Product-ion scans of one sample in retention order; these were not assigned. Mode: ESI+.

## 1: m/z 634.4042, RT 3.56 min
156.0798 ... 23, 210.1327 ... 50, 232.1174 ... 22, 239.0745 ... 86, 262.1276 ... 179, 263.1278 ... 24, 294.1569 ... 43, 310.1867 ... 33, 362.1856 ... 228, 363.1885 ... 34
366.1814 ... 60, 394.2126 ... 157, 395.2224 ... 30, 479.2726 ... 35, 489.2897 ... 82, 490.2934 ... 32, 521.3168 ... 81, 522.3188 ... 29, 602.3796 ... 98, 603.3794 ... 32
632.3847 ... 77, 634.4038 ... 999

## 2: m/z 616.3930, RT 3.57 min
100.0824 ... 10, 210.1317 ... 11, 224.1486 ... 58, 246.1325 ... 31, 262.1280 ... 324, 263.1322 ... 51, 264.1423 ... 13, 277.1745 ... 11, 320.1382 ... 11, 376.2024 ... 707
377.2058 ... 151, 378.2137 ... 20, 393.9625 ... 15, 475.9895 ... 10, 477.9876 ... 15, 503.3058 ... 208, 504.3094 ... 54, 516.3395 ... 12, 540.0030 ... 33, 558.0126 ... 11
614.3787 ... 14, 616.3931 ... 999

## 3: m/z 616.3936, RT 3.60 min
196.1509 ... 13, 197.0609 ... 10, 224.1487 ... 60, 246.1323 ... 25, 262.1274 ... 309, 263.1314 ... 47, 264.1409 ... 10, 277.1765 ... 15, 376.2026 ... 658, 377.2059 ... 148
378.2123 ... 23, 393.9630 ... 16, 413.9709 ... 10, 455.9825 ... 9, 475.9897 ... 11, 477.9838 ... 21, 503.3061 ... 188, 504.3097 ... 56, 516.3392 ... 13, 540.0057 ... 48
558.0178 ... 17, 616.3929 ... 999

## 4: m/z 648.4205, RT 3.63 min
224.1485 ... 67, 246.1319 ... 20, 253.0901 ... 42, 262.1280 ... 208, 263.1327 ... 26, 294.1565 ... 45, 310.1888 ... 24, 376.2025 ... 263, 377.2067 ... 57, 380.1970 ... 36
395.2447 ... 17, 408.2303 ... 211, 409.2327 ... 52, 493.2853 ... 19, 503.3063 ... 115, 504.3098 ... 34, 535.3334 ... 92, 536.3356 ... 29, 616.3928 ... 98, 617.3953 ... 37
646.4028 ... 47, 648.4196 ... 999

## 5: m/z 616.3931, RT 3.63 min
224.1478 ... 41, 246.1338 ... 22, 262.1283 ... 297, 263.1311 ... 49, 264.1393 ... 17, 320.1389 ... 14, 376.2025 ... 656, 377.2063 ... 136, 378.2054 ... 15, 393.9607 ... 18
413.9717 ... 18, 455.9818 ... 23, 475.9904 ... 25, 477.9848 ... 34, 503.3056 ... 192, 504.3108 ... 68, 505.3125 ... 12, 516.3365 ... 16, 540.0037 ... 68, 558.0137 ... 23
614.3754 ... 11, 616.3923 ... 999

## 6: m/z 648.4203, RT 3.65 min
224.1485 ... 75, 246.1324 ... 22, 252.1066 ... 18, 253.0909 ... 42, 262.1281 ... 234, 263.1315 ... 34, 294.1567 ... 47, 324.1685 ... 14, 376.2027 ... 277, 377.2064 ... 64
380.1975 ... 41, 408.2300 ... 223, 409.2334 ... 55, 493.2868 ... 20, 503.3062 ... 117, 504.3086 ... 33, 535.3339 ... 104, 536.3373 ... 28, 616.3942 ... 101, 617.3969 ... 38
646.4035 ... 17, 648.4200 ... 999

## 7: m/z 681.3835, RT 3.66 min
251.1104 ... 19, 279.1443 ... 30, 280.1498 ... 6, 425.2094 ... 180, 426.2127 ... 41, 427.2148 ... 8, 507.2916 ... 52, 508.2940 ... 19, 681.3837 ... 999

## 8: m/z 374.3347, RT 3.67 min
105.0415 ... 544, 106.0454 ... 46, 148.0890 ... 999, 149.0921 ... 101, 374.3332 ... 17

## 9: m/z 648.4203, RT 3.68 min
224.1486 ... 80, 246.1323 ... 23, 252.1072 ... 17, 253.0908 ... 47, 262.1279 ... 240, 263.1318 ... 36, 294.1565 ... 44, 324.1684 ... 13, 376.2024 ... 297, 377.2065 ... 63
380.1971 ... 46, 408.2297 ... 232, 409.2334 ... 58, 474.2930 ... 12, 493.2854 ... 17, 503.3070 ... 115, 504.3098 ... 36, 535.3336 ... 97, 536.3373 ... 30, 616.3932 ... 104
617.3964 ... 39, 648.4198 ... 999

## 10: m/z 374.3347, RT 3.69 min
79.0220 ... 10, 103.0264 ... 21, 105.0413 ... 589, 106.0448 ... 56, 148.0890 ... 999, 149.0924 ... 98, 374.3304 ... 12

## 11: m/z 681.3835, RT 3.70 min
121.0742 ... 6, 224.1490 ... 9, 251.1116 ... 21, 279.1446 ... 28, 351.2389 ... 8, 425.2099 ... 167, 426.2130 ... 39, 427.2197 ... 7, 507.2909 ... 56, 508.2892 ... 15
681.3831 ... 999

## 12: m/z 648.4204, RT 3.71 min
224.1488 ... 78, 225.1522 ... 12, 246.1327 ... 23, 252.1066 ... 15, 253.0908 ... 44, 262.1283 ... 244, 263.1316 ... 35, 294.1561 ... 42, 324.1688 ... 13, 376.2026 ... 296
377.2060 ... 64, 380.1977 ... 44, 408.2303 ... 237, 409.2337 ... 57, 493.2863 ... 19, 503.3070 ... 123, 504.3098 ... 34, 535.3344 ... 98, 536.3369 ... 33, 616.3936 ... 102
617.3965 ... 39, 648.4205 ... 999

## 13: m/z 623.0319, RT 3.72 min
100.0831 ... 12, 152.0477 ... 23, 156.1163 ... 19, 224.1483 ... 999, 225.1514 ... 103, 240.1453 ... 19, 331.9440 ... 16, 336.2076 ... 12, 340.2024 ... 14, 355.2524 ... 13
393.9634 ... 28, 413.9714 ... 19, 415.9670 ... 17, 455.9829 ... 29, 475.9904 ... 31, 477.9857 ... 53, 481.3244 ... 12, 540.0040 ... 145, 541.0077 ... 15, 558.0153 ... 48
594.4119 ... 20, 623.0311 ... 179

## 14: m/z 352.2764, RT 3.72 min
69.0348 ... 98, 83.0541 ... 166, 95.0555 ... 114, 97.0719 ... 108, 98.0309 ... 842, 107.0568 ... 88, 109.0735 ... 84, 111.0527 ... 79, 111.0888 ... 120, 116.0436 ... 999
117.0461 ... 55, 121.0745 ... 117, 123.0917 ... 146, 125.0703 ... 64, 135.0909 ... 77, 140.0835 ... 52, 149.1095 ... 104, 163.1261 ... 165, 237.2034 ... 57, 268.1776 ... 51
296.2109 ... 50, 352.2758 ... 661

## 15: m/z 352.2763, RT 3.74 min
69.0351 ... 111, 83.0534 ... 211, 95.0557 ... 64, 97.0709 ... 167, 98.0306 ... 768, 107.0572 ... 199, 109.0726 ... 107, 111.0533 ... 93, 111.0889 ... 167, 116.0436 ... 999
121.0744 ... 129, 123.0908 ... 130, 135.0923 ... 100, 140.0846 ... 84, 149.1107 ... 79, 163.1263 ... 149, 167.1213 ... 57, 177.1431 ... 65, 212.1107 ... 57, 237.2072 ... 52
296.2123 ... 63, 352.2766 ... 770

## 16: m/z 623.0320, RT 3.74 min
100.0832 ... 14, 152.0475 ... 26, 224.1483 ... 999, 225.1517 ... 106, 240.1438 ... 17, 289.9301 ... 12, 331.9453 ... 19, 336.2075 ... 14, 351.9512 ... 14, 355.2515 ... 13
393.9632 ... 39, 413.9714 ... 22, 415.9652 ... 25, 455.9828 ... 34, 475.9890 ... 38, 477.9854 ... 69, 481.3223 ... 13, 540.0039 ... 179, 541.0069 ... 20, 558.0159 ... 57
594.4105 ... 22, 623.0312 ... 200

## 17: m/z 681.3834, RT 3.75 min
164.0826 ... 18, 165.1049 ... 16, 224.1477 ... 29, 229.1096 ... 14, 233.1335 ... 13, 251.1147 ... 31, 268.2565 ... 13, 279.1471 ... 41, 381.2190 ... 12, 409.2330 ... 15
425.2107 ... 187, 426.2101 ... 37, 427.2202 ... 16, 507.2920 ... 69, 508.2934 ... 14, 509.2602 ... 12, 565.2448 ... 17, 640.3140 ... 19, 678.4264 ... 33, 679.3787 ... 15
679.4153 ... 25, 681.3824 ... 999

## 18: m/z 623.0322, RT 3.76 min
100.0828 ... 14, 152.0481 ... 28, 156.1162 ... 15, 224.1485 ... 999, 225.1516 ... 107, 240.1446 ... 13, 289.9318 ... 19, 331.9445 ... 32, 351.9516 ... 19, 355.2497 ... 14
393.9633 ... 48, 413.9704 ... 38, 415.9661 ... 36, 455.9833 ... 48, 457.9795 ... 14, 475.9901 ... 53, 477.9857 ... 103, 540.0040 ... 261, 541.0087 ... 33, 558.0160 ... 88
594.4106 ... 22, 623.0320 ... 300

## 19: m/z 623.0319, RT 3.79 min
152.0478 ... 28, 224.1485 ... 999, 225.1515 ... 93, 289.9313 ... 29, 290.9172 ... 22, 329.9508 ... 21, 331.9452 ... 53, 351.9509 ... 43, 393.9643 ... 112, 413.9713 ... 63
415.9676 ... 58, 455.9834 ... 92, 457.9810 ... 36, 475.9894 ... 102, 477.9866 ... 189, 478.9800 ... 23, 540.0046 ... 480, 541.0059 ... 56, 558.0160 ... 157, 594.4102 ... 21
623.0323 ... 583

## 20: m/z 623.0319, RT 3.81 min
224.1483 ... 777, 225.1519 ... 73, 269.9249 ... 41, 289.9326 ... 66, 290.9159 ... 47, 329.9501 ... 44, 331.9446 ... 104, 333.9410 ... 45, 351.9505 ... 93, 353.9464 ... 42
393.9632 ... 196, 395.9596 ... 52, 413.9706 ... 141, 415.9669 ... 126, 455.9834 ... 196, 457.9799 ... 70, 475.9887 ... 204, 477.9859 ... 348, 540.0037 ... 923, 541.0081 ... 98
558.0156 ... 282, 623.0314 ... 999

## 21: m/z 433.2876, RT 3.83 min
95.0554 ... 30, 105.0429 ... 43, 121.0380 ... 108, 134.0712 ... 25, 135.0537 ... 23, 156.1138 ... 30, 293.1236 ... 68, 396.2122 ... 21, 412.3583 ... 36, 430.3643 ... 24
431.3374 ... 30, 431.3667 ... 32, 433.2875 ... 999

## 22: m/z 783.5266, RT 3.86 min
116.0440 ... 56, 153.0665 ... 49, 167.0518 ... 63, 262.1315 ... 48, 585.3924 ... 87, 586.3887 ... 50, 587.3685 ... 58, 615.4082 ... 280, 616.4207 ... 60, 659.4320 ... 48
667.4030 ... 68, 711.3840 ... 53, 765.5181 ... 137, 780.4489 ... 107, 781.4576 ... 67, 781.5266 ... 49, 783.5271 ... 999

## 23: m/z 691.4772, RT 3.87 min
224.1489 ... 8, 311.2472 ... 8, 689.4588 ... 10, 691.4767 ... 999

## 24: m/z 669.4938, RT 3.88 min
129.0440 ... 73, 131.0619 ... 86, 141.0486 ... 71, 141.0669 ... 259, 143.0628 ... 153, 144.0664 ... 72, 155.0629 ... 89, 161.0736 ... 75, 167.0859 ... 283, 169.0807 ... 112
183.0973 ... 112, 185.1137 ... 93, 187.0926 ... 79, 193.1049 ... 229, 199.1163 ... 77, 211.1344 ... 77, 224.1464 ... 117, 235.1352 ... 70, 374.2559 ... 75, 441.2045 ... 109
667.2813 ... 70, 667.4042 ... 999

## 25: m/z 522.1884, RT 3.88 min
113.0305 ... 23, 332.2508 ... 280, 333.2526 ... 49, 368.2264 ... 248, 369.2321 ... 63, 370.2241 ... 63, 404.2062 ... 999, 405.2054 ... 215, 406.2029 ... 567, 407.2064 ... 87
408.2063 ... 36, 414.2525 ... 106, 415.2522 ... 19, 440.1864 ... 45, 441.1869 ... 19, 442.1826 ... 49, 448.2191 ... 46, 450.2331 ... 39, 486.2127 ... 209, 487.2132 ... 42
488.2106 ... 98, 489.2146 ... 33

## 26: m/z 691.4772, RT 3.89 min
164.0875 ... 7, 311.2480 ... 7, 406.2883 ... 5, 659.4482 ... 7, 689.4632 ... 9, 691.4767 ... 999

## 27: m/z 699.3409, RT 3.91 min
400.2807 ... 206, 401.2843 ... 96, 406.2870 ... 261, 407.2901 ... 70, 521.2582 ... 64, 551.2714 ... 63, 563.2684 ... 69, 579.2629 ... 98, 607.2584 ... 106, 614.1866 ... 742
615.1852 ... 198, 616.1830 ... 312, 617.1816 ... 95, 621.3052 ... 705, 622.3090 ... 282, 649.3038 ... 82, 657.2852 ... 72, 681.3298 ... 999, 682.3347 ... 440, 683.3354 ... 131
697.4031 ... 153, 699.3395 ... 647

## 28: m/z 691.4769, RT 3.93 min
224.1471 ... 7, 255.1467 ... 6, 311.2366 ... 6, 400.2759 ... 41, 401.2806 ... 6, 406.2888 ... 32, 407.2878 ... 8, 659.4526 ... 6, 689.4541 ... 15, 691.4766 ... 999

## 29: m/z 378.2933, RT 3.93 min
83.0536 ... 54, 95.0552 ... 32, 96.0509 ... 19, 107.0574 ... 88, 109.0730 ... 42, 111.0899 ... 28, 121.0751 ... 95, 125.0709 ... 21, 135.0562 ... 76, 137.1080 ... 34
138.1034 ... 213, 139.1070 ... 32, 148.0888 ... 50, 166.1014 ... 858, 167.1043 ... 59, 177.1437 ... 61, 184.1136 ... 999, 185.1172 ... 94, 195.1568 ... 61, 294.1943 ... 22
329.2408 ... 23, 378.2923 ... 152

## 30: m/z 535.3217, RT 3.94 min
113.0354 ... 12, 121.0754 ... 16, 243.1588 ... 23, 279.1447 ... 327, 280.1447 ... 65, 281.1503 ... 22, 311.2805 ... 12, 322.1770 ... 12, 374.2567 ... 47, 400.2753 ... 16
406.2890 ... 20, 414.2579 ... 23, 442.3077 ... 13, 496.2721 ... 17, 497.2659 ... 17, 532.3875 ... 48, 533.3753 ... 15, 535.3215 ... 999

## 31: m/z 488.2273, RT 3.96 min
334.2645 ... 228, 335.2687 ... 50, 370.2433 ... 999, 371.2470 ... 235, 372.2408 ... 285, 373.2440 ... 44, 406.2216 ... 27, 408.2184 ... 18, 416.2709 ... 70, 417.2744 ... 14
452.2491 ... 166, 453.2530 ... 38, 454.2463 ... 54

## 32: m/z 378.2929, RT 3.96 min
81.0377 ... 34, 83.0543 ... 60, 95.0557 ... 35, 97.0714 ... 29, 107.0578 ... 74, 109.0739 ... 47, 121.0745 ... 86, 125.0713 ... 41, 135.0558 ... 93, 135.0922 ... 45
137.1079 ... 28, 138.1036 ... 218, 148.0888 ... 60, 166.1013 ... 864, 167.1050 ... 97, 177.1430 ... 80, 184.1134 ... 999, 185.1164 ... 94, 195.1562 ... 40, 294.1945 ... 44
329.2373 ... 28, 378.2934 ... 184

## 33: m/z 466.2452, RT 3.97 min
102.0623 ... 53, 144.0781 ... 39, 162.0907 ... 117, 334.2650 ... 141, 335.2691 ... 36, 356.2278 ... 25, 362.2612 ... 57, 370.2429 ... 999, 371.2459 ... 248, 372.2410 ... 287
373.2444 ... 43, 398.2391 ... 408, 399.2428 ... 103, 400.2373 ... 118, 401.2404 ... 21, 406.2206 ... 158, 407.2250 ... 44, 408.2187 ... 108, 430.2656 ... 26, 434.2169 ... 61
436.2139 ... 39, 466.2445 ... 27

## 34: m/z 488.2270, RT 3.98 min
334.2650 ... 131, 335.2685 ... 30, 370.2430 ... 999, 371.2466 ... 242, 372.2409 ... 291, 373.2438 ... 47, 406.2206 ... 25, 408.2184 ... 16, 416.2707 ... 25, 452.2484 ... 159
453.2525 ... 40, 454.2469 ... 48

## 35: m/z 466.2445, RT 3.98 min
102.0626 ... 44, 144.0784 ... 33, 162.0907 ... 112, 334.2649 ... 110, 335.2686 ... 22, 356.2268 ... 25, 362.2601 ... 36, 370.2430 ... 999, 371.2464 ... 238, 372.2412 ... 281
373.2438 ... 40, 398.2389 ... 406, 399.2427 ... 94, 400.2371 ... 123, 401.2390 ... 20, 406.2208 ... 152, 407.2244 ... 41, 408.2188 ... 111, 430.2655 ... 22, 434.2172 ... 55
436.2144 ... 43, 466.2443 ... 25

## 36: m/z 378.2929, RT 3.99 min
81.0376 ... 32, 83.0537 ... 39, 95.0558 ... 34, 97.0716 ... 27, 107.0575 ... 78, 109.0734 ... 59, 111.0532 ... 29, 121.0747 ... 92, 125.0700 ... 45, 135.0555 ... 115
135.0919 ... 40, 137.1081 ... 27, 138.1035 ... 252, 148.0894 ... 57, 166.1014 ... 846, 167.1049 ... 70, 177.1432 ... 73, 184.1134 ... 999, 185.1168 ... 92, 195.1560 ... 53
329.2370 ... 28, 378.2923 ... 164

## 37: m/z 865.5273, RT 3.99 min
370.2429 ... 41, 372.2407 ... 13, 400.2758 ... 999, 401.2793 ... 259, 402.2819 ... 31, 452.2496 ... 130, 453.2529 ... 32, 454.2479 ... 36, 488.2272 ... 45, 489.2298 ... 11
490.2243 ... 26

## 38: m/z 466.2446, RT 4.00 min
102.0624 ... 52, 144.0784 ... 31, 162.0909 ... 103, 334.2651 ... 124, 335.2690 ... 27, 356.2270 ... 26, 362.2607 ... 40, 370.2433 ... 999, 371.2469 ... 238, 372.2409 ... 279
373.2447 ... 41, 398.2393 ... 403, 399.2427 ... 96, 400.2370 ... 119, 401.2400 ... 18, 406.2212 ... 143, 407.2233 ... 38, 408.2185 ... 94, 430.2669 ... 23, 434.2173 ... 57
436.2142 ... 38, 466.2447 ... 22

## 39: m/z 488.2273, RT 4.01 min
334.2652 ... 123, 335.2681 ... 26, 370.2431 ... 999, 371.2464 ... 240, 372.2409 ... 285, 373.2448 ... 47, 406.2215 ... 22, 408.2183 ... 15, 416.2719 ... 23, 452.2488 ... 152
453.2525 ... 36, 454.2474 ... 45

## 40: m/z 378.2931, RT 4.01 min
81.0374 ... 25, 83.0540 ... 51, 95.0560 ... 27, 107.0578 ... 67, 109.0732 ... 61, 111.0525 ... 28, 111.0893 ... 27, 121.0741 ... 98, 125.0699 ... 33, 135.0558 ... 107
135.0928 ... 40, 137.1077 ... 27, 138.1034 ... 249, 148.0889 ... 62, 166.1013 ... 943, 167.1053 ... 79, 177.1435 ... 75, 184.1136 ... 999, 185.1172 ... 88, 195.1553 ... 40
294.1962 ... 25, 378.2926 ... 180

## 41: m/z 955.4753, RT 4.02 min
334.2650 ... 12, 370.2433 ... 278, 371.2471 ... 61, 372.2414 ... 82, 373.2445 ... 17, 406.2209 ... 32, 408.2193 ... 16, 416.2719 ... 39, 417.2749 ... 10, 452.2495 ... 999
453.2528 ... 247, 454.2476 ... 299, 455.2494 ... 68, 488.2271 ... 317, 489.2302 ... 81, 490.2246 ... 202, 491.2278 ... 51, 492.2238 ... 28

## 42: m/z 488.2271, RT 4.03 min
334.2647 ... 125, 335.2686 ... 27, 370.2432 ... 999, 371.2467 ... 239, 372.2409 ... 285, 373.2442 ... 47, 406.2219 ... 21, 408.2189 ... 17, 416.2722 ... 18, 452.2486 ... 145
453.2526 ... 37, 454.2465 ... 42

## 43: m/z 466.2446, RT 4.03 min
102.0624 ... 49, 144.0781 ... 37, 162.0906 ... 122, 334.2650 ... 96, 335.2687 ... 25, 356.2272 ... 25, 362.2603 ... 34, 370.2428 ... 999, 371.2465 ... 250, 372.2407 ... 288
373.2424 ... 48, 398.2390 ... 402, 399.2426 ... 96, 400.2365 ... 122, 401.2400 ... 20, 406.2208 ... 144, 407.2241 ... 40, 408.2175 ... 105, 430.2660 ... 25, 434.2170 ... 64
436.2139 ... 45, 466.2448 ... 27

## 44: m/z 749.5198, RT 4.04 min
370.2419 ... 6, 400.2740 ... 7, 695.3997 ... 18, 747.5013 ... 11, 749.5194 ... 999

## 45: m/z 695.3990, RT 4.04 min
265.1280 ... 10, 279.1440 ... 40, 280.1488 ... 7, 400.2765 ... 7, 439.2256 ... 139, 440.2295 ... 32, 521.3074 ... 19, 522.3101 ... 5, 695.3992 ... 999

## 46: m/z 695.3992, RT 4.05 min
265.1275 ... 11, 279.1443 ... 42, 280.1485 ... 7, 400.2768 ... 5, 439.2255 ... 159, 440.2292 ... 35, 441.2303 ... 7, 521.3060 ... 23, 522.3098 ... 7, 695.3990 ... 999

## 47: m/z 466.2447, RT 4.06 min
102.0624 ... 46, 144.0782 ... 38, 162.0907 ... 112, 334.2652 ... 91, 335.2685 ... 20, 356.2264 ... 25, 362.2619 ... 29, 370.2432 ... 999, 371.2468 ... 246, 372.2405 ... 285
373.2439 ... 46, 398.2391 ... 400, 399.2430 ... 102, 400.2373 ... 122, 401.2400 ... 18, 406.2210 ... 153, 407.2243 ... 38, 408.2181 ... 108, 430.2664 ... 26, 434.2169 ... 60
436.2140 ... 37, 466.2450 ... 25

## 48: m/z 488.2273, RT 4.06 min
334.2649 ... 104, 335.2682 ... 18, 370.2430 ... 999, 371.2465 ... 246, 372.2408 ... 281, 373.2444 ... 46, 406.2209 ... 23, 408.2182 ... 14, 416.2714 ... 15, 452.2488 ... 146
453.2523 ... 36, 454.2470 ... 49

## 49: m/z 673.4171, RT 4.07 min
75.0112 ... 92, 85.0331 ... 161, 99.0146 ... 229, 101.0304 ... 99, 109.0730 ... 99, 111.0163 ... 399, 115.0482 ... 296, 137.1079 ... 221, 143.0465 ... 999, 144.0499 ... 77
147.0931 ... 162, 155.0843 ... 154, 161.1108 ... 248, 165.1060 ... 162, 175.0760 ... 202, 189.1086 ... 87, 207.1205 ... 271, 221.1371 ... 294, 225.1321 ... 340, 239.1486 ... 121
243.1433 ... 102, 257.1610 ... 198

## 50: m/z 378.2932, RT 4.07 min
81.0377 ... 29, 83.0534 ... 45, 95.0548 ... 28, 97.0721 ... 27, 107.0567 ... 75, 109.0730 ... 54, 111.0525 ... 29, 111.0898 ... 25, 121.0750 ... 79, 125.0717 ... 40
135.0561 ... 84, 135.0936 ... 26, 137.1082 ... 37, 138.1034 ... 235, 148.0893 ... 64, 166.1011 ... 861, 167.1051 ... 88, 177.1441 ... 71, 184.1136 ... 999, 185.1172 ... 85
195.1557 ... 46, 378.2929 ... 140

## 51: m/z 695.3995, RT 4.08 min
265.1274 ... 12, 279.1446 ... 43, 280.1484 ... 6, 439.2257 ... 159, 440.2292 ... 38, 441.2314 ... 6, 521.3057 ... 21, 522.3100 ... 6, 695.3991 ... 999

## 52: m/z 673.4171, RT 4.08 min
75.0110 ... 107, 85.0333 ... 155, 99.0147 ... 268, 101.0308 ... 105, 109.0732 ... 117, 111.0163 ... 418, 115.0482 ... 306, 137.1079 ... 208, 143.0465 ... 999, 144.0507 ... 107
147.0936 ... 159, 155.0843 ... 145, 161.1108 ... 240, 165.1060 ... 179, 175.0759 ... 201, 189.1085 ... 88, 207.1203 ... 276, 221.1372 ... 305, 225.1323 ... 384, 239.1490 ... 113
243.1441 ... 110, 257.1607 ... 218

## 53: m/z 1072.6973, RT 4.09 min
398.2615 ... 10, 400.2758 ... 999, 401.2786 ... 251, 402.2823 ... 33, 695.3987 ... 773, 696.4017 ... 281, 697.4029 ... 67, 698.4094 ... 11

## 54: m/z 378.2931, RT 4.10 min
81.0378 ... 41, 83.0537 ... 52, 95.0557 ... 37, 97.0733 ... 37, 107.0565 ... 88, 109.0734 ... 45, 111.0518 ... 53, 121.0750 ... 141, 125.0710 ... 65, 135.0547 ... 65
137.1064 ... 51, 138.1036 ... 305, 148.0878 ... 67, 166.1015 ... 999, 167.1042 ... 90, 177.1427 ... 89, 182.0982 ... 55, 184.1136 ... 904, 185.1168 ... 107, 195.1563 ... 59
299.1057 ... 41, 378.2930 ... 186

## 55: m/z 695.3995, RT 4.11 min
265.1281 ... 12, 279.1447 ... 44, 280.1476 ... 7, 439.2257 ... 164, 440.2297 ... 40, 441.2326 ... 7, 521.3057 ... 23, 522.3096 ... 8, 695.3993 ... 999

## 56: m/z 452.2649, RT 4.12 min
88.0443 ... 48, 102.0621 ... 59, 120.0749 ... 192, 121.0775 ... 21, 129.0534 ... 35, 348.2821 ... 67, 362.2973 ... 26, 384.2589 ... 999, 385.2616 ... 228, 386.2566 ... 279
387.2604 ... 44, 398.2750 ... 299, 399.2784 ... 84, 400.2727 ... 108, 416.2864 ... 61, 420.2368 ... 219, 421.2400 ... 55, 422.2355 ... 143, 434.2532 ... 79, 435.2539 ... 21
436.2518 ... 64, 452.2633 ... 83

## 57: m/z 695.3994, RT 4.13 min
265.1284 ... 13, 279.1444 ... 48, 280.1476 ... 7, 439.2257 ... 174, 440.2290 ... 41, 441.2322 ... 7, 521.3062 ... 24, 522.3091 ... 7, 695.3991 ... 999

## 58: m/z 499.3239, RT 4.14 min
102.0627 ... 61, 109.0732 ... 68, 137.1080 ... 59, 147.0937 ... 109, 161.1106 ... 108, 162.0905 ... 168, 165.1055 ... 61, 207.1203 ... 65, 225.1319 ... 55, 368.2273 ... 344
396.2214 ... 126, 404.2059 ... 999, 405.2079 ... 181, 406.2021 ... 370, 407.2041 ... 54, 432.2010 ... 398, 433.2026 ... 97, 434.1989 ... 160, 440.1823 ... 241, 442.1798 ... 132
468.1789 ... 102, 470.1757 ... 78

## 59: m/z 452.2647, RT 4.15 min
88.0445 ... 41, 102.0622 ... 39, 120.0756 ... 174, 129.0533 ... 23, 348.2819 ... 71, 362.2981 ... 18, 384.2592 ... 999, 385.2628 ... 230, 386.2570 ... 285, 387.2602 ... 44
398.2761 ... 316, 399.2787 ... 95, 400.2721 ... 95, 416.2867 ... 55, 420.2372 ... 190, 421.2409 ... 52, 422.2346 ... 112, 423.2388 ... 17, 434.2533 ... 73, 435.2531 ... 19
436.2510 ... 47, 452.2653 ... 53

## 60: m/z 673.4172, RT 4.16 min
75.0110 ... 115, 85.0333 ... 196, 99.0146 ... 308, 101.0304 ... 124, 109.0733 ... 114, 111.0165 ... 430, 115.0481 ... 357, 137.1082 ... 239, 141.0669 ... 87, 143.0466 ... 999
147.0936 ... 181, 155.0845 ... 128, 161.1107 ... 265, 165.1059 ... 143, 175.0759 ... 206, 189.1084 ... 91, 207.1203 ... 257, 221.1370 ... 291, 225.1321 ... 335, 239.1486 ... 110
243.1443 ... 94, 257.1609 ... 181

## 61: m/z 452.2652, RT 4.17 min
88.0448 ... 51, 102.0623 ... 56, 120.0759 ... 183, 129.0531 ... 41, 348.2821 ... 81, 349.2796 ... 18, 362.3004 ... 21, 384.2595 ... 999, 385.2618 ... 263, 386.2567 ... 272
387.2613 ... 38, 398.2751 ... 341, 399.2803 ... 79, 400.2752 ... 88, 416.2870 ... 60, 420.2373 ... 179, 421.2394 ... 56, 422.2360 ... 130, 434.2544 ... 69, 435.2578 ... 15
436.2502 ... 59, 452.2629 ... 71

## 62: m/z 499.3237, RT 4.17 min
102.0627 ... 69, 144.0783 ... 43, 147.0932 ... 37, 161.1100 ... 57, 162.0909 ... 170, 368.2272 ... 327, 369.2313 ... 68, 370.2262 ... 64, 396.2249 ... 111, 404.2058 ... 999
405.2104 ... 204, 406.2033 ... 417, 407.2065 ... 56, 432.2010 ... 395, 433.2050 ... 88, 434.1995 ... 171, 440.1841 ... 252, 441.1858 ... 62, 442.1804 ... 140, 464.2290 ... 38
468.1784 ... 107, 470.1768 ... 51

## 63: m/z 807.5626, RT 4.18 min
135.0584 ... 6, 224.1494 ... 21, 225.1340 ... 6, 243.1454 ... 5, 307.1757 ... 5, 445.2213 ... 8, 455.1820 ... 5, 695.3986 ... 39, 696.3978 ... 14, 805.5406 ... 8
807.5623 ... 999

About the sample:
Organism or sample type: Moorena bouillonii
MS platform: impact HD
Shrimp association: shrimp
Material: cyanobacterial biomass
Extract: dichloromethane-methanol (2:1)
Latitude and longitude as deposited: 10.57 N, 72.63 E
Setting: Lakshadweep Islands
Data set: Moorena bouillonii extracts
Accession: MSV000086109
